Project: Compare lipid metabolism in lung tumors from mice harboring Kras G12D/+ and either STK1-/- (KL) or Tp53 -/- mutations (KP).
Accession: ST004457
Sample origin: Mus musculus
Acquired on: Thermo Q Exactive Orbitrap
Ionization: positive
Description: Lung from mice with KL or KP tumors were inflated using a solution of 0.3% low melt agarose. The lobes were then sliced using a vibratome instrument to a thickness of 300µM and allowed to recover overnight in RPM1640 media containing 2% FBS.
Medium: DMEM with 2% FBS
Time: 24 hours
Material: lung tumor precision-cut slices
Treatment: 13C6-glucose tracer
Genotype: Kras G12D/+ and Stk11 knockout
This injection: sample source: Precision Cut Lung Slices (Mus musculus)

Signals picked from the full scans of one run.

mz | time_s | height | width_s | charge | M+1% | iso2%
976.805 | 798 | 1.7e6 | 16 | - | - | -
941.698 | 798 | 1.6e6 | 15 | 1 | 73 | -
1001.837 | 798 | 1.3e6 | 17 | 1 | 36 | -
954.848 | 798 | 1.1e6 | 10 | - | - | -
608.527 | 798 | 9.7e5 | 5 | - | - | -
806.645 | 798 | 7.3e5 | 10 | - | - | -
772.675 | 798 | 7.3e5 | 4 | - | - | -
616.529 | 798 | 4.3e6 | 5 | 1 | 46 | -
641.511 | 798 | 2.7e6 | 5 | 1 | 42 | -
563.503 | 798 | 2.4e6 | 5 | 1 | 36 | -
598.540 | 798 | 2.4e6 | 7 | 1 | 41 | -
622.539 | 798 | 1.3e6 | 6 | 1 | 39 | -
566.513 | 798 | 9.0e5 | 6 | - | - | -
577.519 | 798 | 8.6e5 | 6 | - | - | -
966.805 | 798 | 6.4e5 | 10 | - | - | -
933.810 | 798 | 6.4e5 | 9 | - | - | -
604.529 | 799 | 5.6e6 | 5 | 1 | 36 | 11
619.529 | 799 | 3.1e6 | 6 | 1 | 43 | -
893.672 | 799 | 2.6e6 | 6 | 1 | 53 | 34
976.831 | 799 | 2.3e6 | 19 | 1 | 76 | 33
644.521 | 799 | 1.1e6 | 4 | 1 | 32 | -
732.591 | 799 | 4.1e6 | 6 | 1 | 47 | 13
846.636 | 799 | 2.3e6 | 8 | 1 | 50 | -
775.667 | 799 | 1.3e6 | 5 | 1 | 60 | -
673.590 | 799 | 9.4e5 | 8 | - | - | -
766.654 | 799 | 9.3e5 | 5 | - | - | -
826.571 | 799 | 7.6e5 | 5 | - | - | -
692.624 | 800 | 3.1e6 | 17 | 1 | 20 | -
1074.773 | 800 | 2.0e6 | 5 | 1 | 62 | 25
632.597 | 800 | 1.5e6 | 5 | 1 | 45 | -
614.586 | 800 | 9.6e5 | 5 | - | - | -
837.764 | 800 | 7.7e5 | 11 | - | - | -
955.851 | 800 | 6.2e5 | 20 | - | - | -
756.589 | 800 | 2.9e6 | 14 | - | - | -
689.582 | 800 | 2.7e6 | 7 | 1 | 51 | 29
785.617 | 800 | 2.5e6 | 6 | 1 | 52 | -
695.573 | 800 | 9.6e5 | 7 | 1 | 66 | -
672.555 | 800 | 7.0e5 | 10 | - | - | -
718.609 | 800 | 6.6e5 | 5 | - | - | -
832.659 | 800 | 6.2e5 | 10 | - | - | -
686.571 | 801 | 4.4e6 | 8 | 1 | 43 | 17
850.667 | 801 | 3.6e6 | 5 | 1 | 45 | 20
763.593 | 801 | 9.1e5 | 6 | - | - | -
801.685 | 801 | 4.3e6 | 5 | 1 | 55 | 17
798.691 | 801 | 2.3e6 | 5 | 1 | 48 | -
792.669 | 801 | 1.9e6 | 4 | 1 | 56 | -
630.618 | 801 | 1.1e6 | 5 | 1 | 40 | -
801.714 | 801 | 8.7e5 | 4 | - | - | -
1574.329 | 801 | 6.9e5 | 4 | 1 | 95 | 99
808.618 | 801 | 6.9e5 | 12 | - | - | -
828.646 | 801 | 6.8e5 | 12 | - | - | -
803.721 | 802 | 1.0e6 | 4 | 1 | 45 | 91
648.628 | 802 | 6.2e5 | 5 | - | - | -
669.544 | 802 | 7.7e5 | 9 | - | - | -
748.585 | 802 | 7.7e5 | 3 | - | - | -
823.715 | 803 | 8.3e5 | 9 | - | - | -
1600.345 | 803 | 6.5e6 | 4 | 1 | 101 | 55
1649.346 | 803 | 9.1e5 | 7 | - | - | -
1050.773 | 803 | 7.1e5 | 4 | - | - | -
594.581 | 804 | 2.7e6 | 7 | 1 | 47 | 18
576.570 | 804 | 2.2e6 | 6 | 1 | 41 | 20
830.605 | 804 | 1.5e6 | 7 | 1 | 56 | -
1548.249 | 804 | 9.3e5 | 8 | 1 | 55 | -
643.548 | 804 | 7.9e5 | 6 | - | - | -
851.639 | 804 | 2.4e6 | 12 | 1 | 61 | -
827.730 | 804 | 1.9e6 | 6 | 1 | 51 | 76
1680.342 | 804 | 9.9e5 | 6 | - | - | -
824.722 | 804 | 6.3e5 | 6 | - | - | -
825.724 | 805 | 1.6e6 | 8 | 1 | 57 | -
1593.266 | 805 | 1.1e6 | 8 | 1 | 103 | 59
1604.308 | 805 | 8.7e5 | 4 | - | - | -
1648.342 | 805 | 7.9e5 | 6 | - | - | -
1650.348 | 805 | 6.9e5 | 5 | - | - | -
1635.417 | 805 | 6.8e5 | 7 | 1 | 131 | 70
1279.350 | 805 | 7.5e5 | 12 | - | - | -
1547.245 | 806 | 8.5e5 | 11 | - | - | -
1231.010 | 806 | 6.1e5 | 5 | 1 | 71 | -
753.562 | 806 | 7.7e5 | 15 | - | - | -
1637.850 | 806 | 7.0e5 | 5 | 1 | 66 | -
790.632 | 807 | 4.9e6 | 8 | 1 | 50 | 19
837.671 | 807 | 4.6e6 | 15 | - | - | -
793.644 | 807 | 1.9e6 | 8 | 1 | 72 | -
1679.340 | 807 | 7.8e5 | 11 | - | - | -
848.651 | 807 | 3.1e6 | 9 | 1 | 67 | -
787.605 | 807 | 1.0e6 | 14 | - | - | -
1276.353 | 807 | 9.1e5 | 11 | - | - | -
1026.774 | 807 | 7.7e5 | 8 | - | - | -
757.594 | 808 | 1.5e6 | 14 | - | - | -
618.545 | 808 | 1.4e6 | 7 | - | - | -
714.617 | 808 | 6.7e5 | 14 | - | - | -
626.635 | 809 | 1.2e6 | 5 | - | - | -
1681.346 | 809 | 6.6e5 | 8 | - | - | -
869.673 | 810 | 5.7e6 | 7 | 1 | 61 | 38
629.648 | 810 | 1.2e6 | 5 | - | - | -
608.624 | 810 | 1.1e6 | 5 | - | - | -
1277.353 | 810 | 7.8e5 | 15 | 1 | 109 | -
888.646 | 810 | 7.5e5 | 7 | 1 | 71 | -
644.562 | 810 | 6.4e5 | 5 | - | - | -
925.727 | 810 | 6.1e5 | 10 | - | - | -
806.607 | 810 | 5.4e6 | 8 | 1 | 62 | -
601.590 | 810 | 5.3e6 | 6 | 1 | 12 | -
603.598 | 810 | 3.7e6 | 4 | 1 | 36 | 63
800.653 | 810 | 3.5e6 | 12 | 1 | 54 | 15
774.601 | 810 | 3.0e6 | 8 | 1 | 63 | 16
597.577 | 810 | 2.9e6 | 5 | - | - | -
874.669 | 810 | 2.0e6 | 7 | 1 | 68 | -
584.614 | 810 | 1.9e6 | 5 | - | - | -
596.574 | 810 | 1.9e6 | 4 | - | - | -
595.570 | 810 | 1.8e6 | 5 | - | - | -
573.577 | 810 | 1.6e6 | 5 | - | - | -
593.563 | 810 | 1.2e6 | 6 | - | - | -
619.651 | 810 | 1.1e6 | 5 | - | - | -
649.623 | 810 | 1.0e6 | 3 | - | - | -
795.646 | 810 | 6.7e5 | 8 | - | - | -
564.547 | 811 | 6.6e6 | 6 | - | - | -
569.514 | 811 | 6.2e6 | 5 | 1 | 37 | 10
562.540 | 811 | 5.6e6 | 5 | - | - | -
580.600 | 811 | 5.4e6 | 5 | 1 | 33 | -
576.587 | 811 | 5.0e6 | 5 | 1 | 49 | -
599.584 | 811 | 4.9e6 | 5 | 1 | 55 | -
570.567 | 811 | 4.3e6 | 5 | 1 | 37 | -
565.550 | 811 | 4.3e6 | 5 | - | - | -
574.580 | 811 | 4.1e6 | 5 | - | - | -
594.505 | 811 | 4.0e6 | 5 | 1 | 33 | -
563.543 | 811 | 3.9e6 | 5 | - | - | -
883.794 | 811 | 3.8e6 | 19 | - | - | -
782.606 | 811 | 3.7e6 | 10 | 1 | 51 | 16
582.607 | 811 | 3.5e6 | 5 | 1 | 25 | -
615.637 | 811 | 3.5e6 | 5 | 1 | 37 | -
613.631 | 811 | 3.5e6 | 5 | 1 | 43 | -
560.533 | 811 | 2.8e6 | 6 | - | - | -
561.536 | 811 | 2.8e6 | 5 | - | - | -
575.583 | 811 | 2.8e6 | 4 | - | - | -
572.573 | 811 | 2.3e6 | 5 | - | - | -
558.526 | 811 | 2.3e6 | 5 | - | - | -
609.617 | 811 | 2.1e6 | 5 | - | - | -
617.644 | 811 | 2.0e6 | 5 | - | - | -
559.530 | 811 | 1.9e6 | 5 | - | - | -
598.580 | 811 | 1.9e6 | 6 | - | - | -
610.621 | 811 | 1.5e6 | 5 | - | - | -
607.469 | 811 | 1.3e6 | 5 | 1 | 36 | -
614.571 | 811 | 9.4e5 | 6 | - | - | -
654.563 | 811 | 9.3e5 | 3 | - | - | -
1163.013 | 811 | 8.8e5 | 4 | 1 | 70 | -
1160.002 | 811 | 7.6e5 | 4 | 1 | 115 | -
578.594 | 811 | 6.0e6 | 5 | 1 | 46 | -
572.523 | 811 | 2.9e6 | 5 | 1 | 45 | -
611.624 | 811 | 2.9e6 | 5 | 1 | 54 | -
607.610 | 811 | 1.3e6 | 5 | - | - | -
649.608 | 811 | 1.0e6 | 5 | 1 | 32 | -
608.614 | 811 | 8.9e5 | 5 | - | - | -
606.546 | 811 | 6.6e5 | 4 | - | - | -
831.743 | 812 | 1.4e6 | 15 | - | - | -
594.567 | 812 | 9.3e5 | 6 | - | - | -
808.612 | 812 | 6.8e5 | 9 | - | - | -
819.703 | 812 | 5.2e6 | 8 | 1 | 46 | -
567.557 | 812 | 3.9e6 | 5 | - | - | -
819.657 | 812 | 3.1e6 | 8 | 1 | 56 | -
544.530 | 812 | 1.5e6 | 5 | 1 | 43 | -
884.797 | 812 | 1.4e6 | 13 | - | - | -
833.750 | 812 | 1.3e6 | 8 | - | - | -
913.841 | 812 | 1.2e6 | 16 | - | - | -
624.556 | 812 | 1.1e6 | 5 | 1 | 37 | -
850.632 | 812 | 6.8e5 | 9 | - | - | -
527.503 | 813 | 2.6e6 | 6 | 1 | 41 | -
954.848 | 813 | 1.0e6 | 16 | - | - | -
509.492 | 813 | 3.4e6 | 5 | 1 | 34 | -
1002.821 | 813 | 6.1e5 | 10 | - | - | -
821.710 | 814 | 2.0e6 | 7 | 1 | 25 | -
926.798 | 814 | 1.9e6 | 15 | - | - | -
835.758 | 814 | 1.2e6 | 8 | 1 | 42 | -
821.665 | 814 | 1.2e6 | 9 | - | - | -
645.544 | 814 | 7.8e5 | 5 | - | - | -
758.605 | 814 | 7.2e5 | 9 | - | - | -
834.600 | 814 | 6.1e5 | 25 | - | - | -
730.351 | 815 | 1.3e6 | 5 | 1 | 39 | -
832.746 | 815 | 6.4e5 | 8 | - | - | -
722.680 | 815 | 1.1e6 | 21 | 1 | 68 | -
806.759 | 815 | 1.1e6 | 51 | 1 | 64 | -
956.739 | 815 | 8.9e5 | 5 | 1 | 57 | -
930.792 | 815 | 7.8e5 | 8 | - | - | -
603.534 | 815 | 6.3e5 | 9 | - | - | -
738.582 | 815 | 6.3e5 | 22 | - | - | -
882.790 | 816 | 6.1e6 | 17 | - | - | -
568.529 | 816 | 1.9e6 | 6 | 1 | 35 | -
941.802 | 816 | 1.1e6 | 14 | - | - | -
624.610 | 816 | 7.4e5 | 6 | - | - | -
996.732 | 816 | 7.2e5 | 4 | 1 | 75 | -
713.591 | 816 | 6.9e5 | 6 | - | - | -
907.743 | 816 | 6.3e5 | 10 | - | - | -
912.836 | 816 | 1.6e6 | 23 | - | - | -
927.802 | 816 | 8.9e5 | 8 | - | - | -
606.600 | 816 | 6.1e5 | 4 | - | - | -
836.726 | 816 | 6.1e5 | 4 | - | - | -
920.709 | 817 | 2.9e6 | 17 | 1 | 60 | -
812.696 | 817 | 9.1e5 | 6 | - | - | -
650.644 | 817 | 8.5e5 | 5 | - | - | -
830.709 | 817 | 7.1e5 | 5 | - | - | -
1050.773 | 817 | 7.1e5 | 5 | 1 | 65 | -
850.669 | 817 | 5.6e6 | 8 | 1 | 49 | 17
800.616 | 817 | 4.8e6 | 6 | 1 | 48 | -
579.582 | 817 | 8.4e5 | 6 | - | - | -
882.753 | 817 | 6.4e5 | 9 | - | - | -
861.681 | 818 | 2.7e6 | 6 | 1 | 50 | 18
833.711 | 818 | 2.3e6 | 7 | 1 | 48 | -
647.500 | 818 | 5.3e6 | 5 | 1 | 42 | -
901.726 | 818 | 5.1e6 | 21 | 1 | 65 | 27
654.545 | 818 | 1.1e6 | 6 | 1 | 65 | -
880.736 | 818 | 1.0e6 | 12 | - | - | -
663.474 | 818 | 9.3e5 | 5 | - | - | -
942.805 | 818 | 8.5e5 | 18 | - | - | -
916.833 | 818 | 7.0e5 | 13 | - | - | -
623.593 | 818 | 7.0e5 | 5 | - | - | -
929.790 | 819 | 1.3e6 | 12 | - | - | -
594.575 | 819 | 1.2e6 | 7 | - | - | -
794.700 | 819 | 1.1e6 | 7 | - | - | -
1000.834 | 819 | 9.4e5 | 17 | - | - | -
599.543 | 819 | 8.5e5 | 8 | - | - | -
624.597 | 819 | 7.0e5 | 5 | - | - | -
802.623 | 819 | 6.7e5 | 7 | - | - | -
826.668 | 820 | 2.5e6 | 12 | - | - | -
620.521 | 820 | 1.9e6 | 6 | 1 | 46 | -
798.682 | 820 | 9.6e5 | 6 | 1 | 62 | -
593.573 | 820 | 8.3e5 | 6 | - | - | -
907.793 | 820 | 6.1e5 | 30 | - | - | -
595.529 | 820 | 4.0e6 | 6 | 1 | 48 | 17
596.597 | 820 | 2.6e6 | 5 | 1 | 39 | -
632.615 | 820 | 1.7e6 | 5 | 1 | 38 | -
848.615 | 820 | 1.7e6 | 6 | 1 | 62 | -
627.606 | 820 | 1.5e6 | 6 | - | - | -
712.587 | 820 | 1.3e6 | 12 | - | - | -
598.604 | 820 | 1.2e6 | 5 | - | - | -
1501.347 | 820 | 1.1e6 | 6 | - | - | -
588.556 | 820 | 7.8e5 | 6 | - | - | -
864.646 | 820 | 6.6e5 | 9 | - | - | -
617.511 | 821 | 4.7e6 | 6 | 1 | 34 | 9
793.698 | 821 | 2.4e6 | 6 | - | - | -
684.568 | 821 | 2.4e6 | 4 | 1 | 38 | -
610.592 | 821 | 2.0e6 | 6 | 1 | 46 | -
598.540 | 821 | 2.0e6 | 6 | - | - | -
664.578 | 821 | 1.3e6 | 6 | - | - | -
590.563 | 821 | 9.6e5 | 5 | 1 | 51 | -
795.705 | 821 | 7.1e5 | 8 | - | - | -
649.558 | 821 | 6.2e5 | 4 | - | - | -
665.581 | 821 | 6.0e6 | 5 | 1 | 46 | 23
890.663 | 821 | 3.0e6 | 7 | - | - | -
553.519 | 821 | 3.0e6 | 7 | - | - | -
1314.201 | 821 | 2.1e6 | 4 | 1 | 67 | 43
705.661 | 821 | 1.5e6 | 6 | 1 | 53 | -
1292.219 | 821 | 1.4e6 | 5 | 1 | 116 | 66
625.600 | 821 | 1.2e6 | 6 | - | - | -
827.672 | 821 | 1.2e6 | 10 | 1 | 47 | -
592.569 | 821 | 1.1e6 | 6 | - | - | -
1550.342 | 821 | 1.0e6 | 6 | 1 | 87 | 57
1528.358 | 821 | 6.6e5 | 7 | 1 | 87 | -
805.738 | 821 | 6.2e5 | 4 | - | - | -
535.508 | 822 | 3.4e6 | 8 | 1 | 40 | -
917.701 | 822 | 1.5e6 | 14 | - | - | -
976.810 | 822 | 1.0e6 | 13 | - | - | -
652.633 | 822 | 8.0e5 | 4 | - | - | -
667.527 | 822 | 6.2e5 | 10 | - | - | -
859.726 | 822 | 6.2e5 | 4 | - | - | -
670.536 | 822 | 6.2e5 | 3 | - | - | -
875.635 | 822 | 1.5e6 | 6 | 1 | 33 | -
648.555 | 822 | 1.2e6 | 6 | - | - | -
1502.350 | 822 | 1.0e6 | 7 | - | - | -
570.545 | 823 | 3.3e6 | 7 | 1 | 43 | -
845.673 | 823 | 2.8e6 | 10 | - | - | -
891.667 | 823 | 1.7e6 | 7 | - | - | -
1026.774 | 823 | 6.2e5 | 5 | - | - | -
824.616 | 824 | 5.2e6 | 7 | 1 | 49 | -
874.632 | 824 | 2.4e6 | 6 | - | - | -
844.669 | 824 | 1.9e6 | 12 | - | - | -
833.760 | 824 | 1.2e6 | 8 | - | - | -
554.522 | 824 | 1.1e6 | 5 | - | - | -
640.624 | 824 | 7.7e5 | 8 | - | - | -
853.655 | 824 | 7.4e5 | 5 | - | - | -
861.764 | 824 | 4.2e6 | 18 | 1 | 62 | -
827.740 | 824 | 1.9e6 | 8 | 1 | 65 | 102
821.720 | 825 | 4.1e6 | 7 | 1 | 43 | 34
691.527 | 825 | 2.1e6 | 6 | 1 | 58 | -
1076.789 | 825 | 1.6e6 | 6 | 1 | 62 | -
825.734 | 825 | 1.4e6 | 7 | 1 | 50 | -
1002.774 | 825 | 9.0e5 | 7 | 1 | 91 | -
706.597 | 825 | 6.4e5 | 5 | - | - | -
672.555 | 825 | 6.3e5 | 5 | - | - | -
694.537 | 825 | 6.1e5 | 4 | - | - | -
623.501 | 825 | 5.8e6 | 6 | 1 | 39 | -
669.545 | 825 | 4.0e6 | 5 | 1 | 43 | 9
823.666 | 825 | 2.2e6 | 8 | 1 | 50 | -
623.616 | 825 | 2.0e6 | 6 | 1 | 39 | -
831.754 | 825 | 1.5e6 | 7 | 1 | 57 | -
846.677 | 825 | 1.4e6 | 9 | 1 | 63 | 46
639.475 | 825 | 7.4e5 | 6 | - | - | -
704.564 | 825 | 6.2e5 | 6 | - | - | -
916.678 | 826 | 5.1e6 | 7 | 1 | 63 | 17
705.567 | 826 | 1.1e6 | 6 | 1 | 49 | 39
1630.389 | 826 | 7.1e5 | 5 | 1 | 117 | -
911.823 | 826 | 6.3e5 | 25 | - | - | -
609.524 | 826 | 5.5e6 | 6 | 1 | 52 | 14
668.561 | 826 | 4.5e6 | 6 | 1 | 45 | -
608.597 | 826 | 6.7e5 | 6 | - | - | -
622.613 | 827 | 3.7e6 | 6 | - | - | -
665.490 | 827 | 2.4e6 | 5 | 1 | 48 | -
586.527 | 827 | 1.3e6 | 4 | - | - | -
1001.838 | 827 | 7.3e5 | 9 | - | - | -
1482.270 | 827 | 6.4e5 | 6 | 1 | 90 | -
703.560 | 827 | 1.7e6 | 5 | - | - | -
909.772 | 827 | 1.2e6 | 17 | - | - | -
590.587 | 827 | 7.7e5 | 4 | - | - | -
668.645 | 827 | 7.2e5 | 6 | - | - | -
849.683 | 827 | 6.9e5 | 16 | - | - | -
858.753 | 828 | 3.5e6 | 18 | 1 | 57 | -
938.793 | 828 | 6.4e5 | 20 | - | - | -
866.663 | 828 | 6.1e6 | 7 | 1 | 45 | -
660.558 | 828 | 1.1e6 | 7 | 1 | 54 | -
763.606 | 828 | 1.0e6 | 4 | - | - | -
877.687 | 828 | 9.1e5 | 9 | - | - | -
961.796 | 828 | 7.0e5 | 10 | - | - | -
880.796 | 829 | 2.0e6 | 16 | - | - | -
810.680 | 829 | 9.6e5 | 4 | - | - | -
654.596 | 829 | 8.3e5 | 5 | - | - | -
863.770 | 829 | 8.0e5 | 16 | - | - | -
765.612 | 829 | 8.0e5 | 6 | 1 | 42 | -
872.614 | 829 | 6.7e5 | 6 | - | - | -
962.758 | 829 | 6.5e5 | 5 | - | - | -
826.632 | 829 | 4.5e6 | 8 | 1 | 54 | 18
889.805 | 829 | 4.4e6 | 27 | - | - | -
933.809 | 829 | 2.2e6 | 17 | - | - | -
740.523 | 829 | 7.8e5 | 9 | - | - | -
854.798 | 830 | 2.2e6 | 18 | - | - | -
1052.789 | 830 | 9.8e5 | 7 | 1 | 67 | -
876.684 | 830 | 1.9e6 | 8 | - | - | -
906.791 | 830 | 1.0e6 | 23 | - | - | -
594.545 | 831 | 6.7e6 | 5 | 1 | 39 | 8
894.684 | 831 | 2.4e6 | 8 | - | - | -
890.809 | 831 | 1.4e6 | 16 | - | - | -
934.813 | 831 | 7.0e5 | 20 | - | - | -
888.801 | 832 | 6.7e6 | 27 | - | - | -
808.621 | 832 | 6.1e6 | 10 | 1 | 45 | 17
648.555 | 832 | 2.8e6 | 5 | 1 | 40 | -
956.864 | 832 | 2.4e6 | 24 | 1 | 72 | -
812.543 | 832 | 2.1e6 | 43 | - | - | -
857.747 | 832 | 1.9e6 | 16 | - | - | -
872.719 | 832 | 1.9e6 | 10 | - | - | -
1683.538 | 832 | 1.7e6 | 12 | - | - | -
896.693 | 832 | 1.3e6 | 6 | - | - | -
1028.789 | 832 | 1.3e6 | 5 | 1 | 70 | -
860.760 | 832 | 1.0e6 | 16 | - | - | -
893.810 | 832 | 8.1e5 | 15 | - | - | -
683.501 | 832 | 7.6e5 | 4 | - | - | -
667.527 | 832 | 6.2e6 | 5 | 1 | 44 | 14
634.613 | 832 | 4.3e6 | 6 | 1 | 54 | -
617.606 | 832 | 1.9e6 | 4 | - | - | -
908.769 | 832 | 1.7e6 | 25 | - | - | -
694.610 | 832 | 7.2e5 | 7 | - | - | -
911.779 | 833 | 2.2e6 | 18 | 1 | 54 | -
670.537 | 833 | 1.4e6 | 5 | 1 | 43 | -
914.660 | 833 | 8.2e5 | 4 | 1 | 64 | -
887.781 | 833 | 6.4e5 | 17 | - | - | -
672.628 | 833 | 4.8e6 | 7 | 1 | 50 | 17
654.618 | 833 | 3.2e6 | 6 | 1 | 42 | -
871.715 | 833 | 3.0e6 | 16 | - | - | -
895.688 | 833 | 3.0e6 | 7 | - | - | -
772.273 | 833 | 2.9e6 | 5 | 1 | 77 | 45
870.685 | 833 | 2.3e6 | 10 | - | - | -
1684.541 | 833 | 2.2e6 | 10 | - | - | -
679.560 | 833 | 1.1e6 | 5 | 1 | 45 | 57
712.587 | 833 | 1.1e6 | 5 | - | - | -
897.697 | 833 | 6.2e5 | 5 | - | - | -
674.571 | 833 | 6.1e5 | 14 | - | - | -
996.801 | 834 | 4.1e6 | 18 | 1 | 79 | 38
585.524 | 834 | 4.0e6 | 6 | 1 | 43 | 12
630.618 | 834 | 2.9e6 | 13 | 1 | 46 | 20
906.760 | 834 | 1.2e6 | 13 | - | - | -
676.550 | 834 | 8.7e5 | 6 | - | - | -
1688.493 | 834 | 8.4e5 | 11 | 1 | 117 | -
938.817 | 834 | 7.6e5 | 24 | - | - | -
731.583 | 834 | 7.5e5 | 7 | - | - | -
675.532 | 834 | 6.4e5 | 4 | - | - | -
886.733 | 834 | 6.3e5 | 14 | - | - | -
678.557 | 834 | 6.1e5 | 5 | - | - | -
932.806 | 834 | 3.1e6 | 20 | - | - | -
892.807 | 834 | 1.4e6 | 15 | - | - | -
901.651 | 834 | 6.9e5 | 6 | - | - | -
872.637 | 834 | 6.5e5 | 25 | - | - | -
670.576 | 835 | 5.2e6 | 6 | 1 | 45 | 9
608.551 | 835 | 7.3e5 | 11 | - | - | -
873.694 | 835 | 7.1e5 | 6 | 1 | 60 | -
905.758 | 835 | 1.9e6 | 14 | - | - | -
1001.815 | 835 | 1.5e6 | 16 | - | - | -
881.800 | 835 | 1.4e6 | 8 | - | - | -
1685.544 | 835 | 1.2e6 | 11 | - | - | -
565.519 | 835 | 9.0e5 | 6 | - | - | -
648.584 | 835 | 7.3e5 | 5 | - | - | -
732.588 | 835 | 6.1e5 | 7 | - | - | -
954.750 | 836 | 4.3e6 | 14 | 1 | 58 | -
758.605 | 836 | 2.5e6 | 7 | - | - | -
653.550 | 836 | 1.4e6 | 13 | 1 | 57 | -
878.759 | 836 | 1.4e6 | 15 | 1 | 79 | -
